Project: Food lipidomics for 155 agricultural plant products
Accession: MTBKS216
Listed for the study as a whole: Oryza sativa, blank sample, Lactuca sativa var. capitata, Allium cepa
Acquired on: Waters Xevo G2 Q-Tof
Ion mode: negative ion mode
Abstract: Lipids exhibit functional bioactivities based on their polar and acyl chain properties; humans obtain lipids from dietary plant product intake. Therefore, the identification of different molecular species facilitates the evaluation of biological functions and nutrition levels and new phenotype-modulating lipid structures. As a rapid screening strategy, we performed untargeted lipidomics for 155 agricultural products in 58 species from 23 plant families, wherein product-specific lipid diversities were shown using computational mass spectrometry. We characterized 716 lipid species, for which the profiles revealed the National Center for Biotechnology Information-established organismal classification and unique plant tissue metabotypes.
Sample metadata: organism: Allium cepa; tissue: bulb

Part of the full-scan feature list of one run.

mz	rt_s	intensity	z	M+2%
187.8573	802	3.8e2	-	-
124.0518	802	2.2e2	-	-
234.7612	802	2.9e2	-	-
210.9507	802	5.6e2	-	-
670.4513	802	3.6e2	-	-
166.9115	803	2.9e2	-	-
232.7667	803	3.8e2	-	-
278.7413	803	3.1e2	-	-
178.9798	803	2.9e2	-	-
206.9730	803	2.6e2	-	-
187.8610	803	2.1e2	-	-
205.9329	803	4.6e2	-	-
210.8983	803	1.9e2	-	-
230.9802	803	1.8e2	-	-
162.8388	803	1.8e2	-	-
219.8452	804	2.9e2	-	-
160.8403	804	2.4e2	-	-
144.8776	804	2.4e2	-	-
206.9698	805	3.9e2	-	-
669.4471	805	3.8e2	-	-
142.8829	805	2.9e2	-	-
280.8172	806	3.2e2	-	-
106.0409	806	3.2e2	-	-
174.9552	806	2.8e2	-	-
695.4624	806	2.0e2	-	-
136.8639	806	4.3e2	-	-
137.0117	806	3.7e2	-	-
162.8373	806	2.6e2	-	-
691.4362	806	2.4e2	-	-
320.7195	807	2.8e2	-	-
144.8820	807	3.3e2	-	-
205.9387	807	1.8e2	-	-
322.7175	807	4.3e2	-	-
280.7356	807	2.7e2	-	-
693.4403	807	2.2e2	-	-
162.8422	808	1.8e2	-	-
226.9051	808	1.8e2	-	-
252.9920	808	1.8e2	-	-
236.7543	808	2.2e2	-	-
256.9564	808	2.0e2	-	-
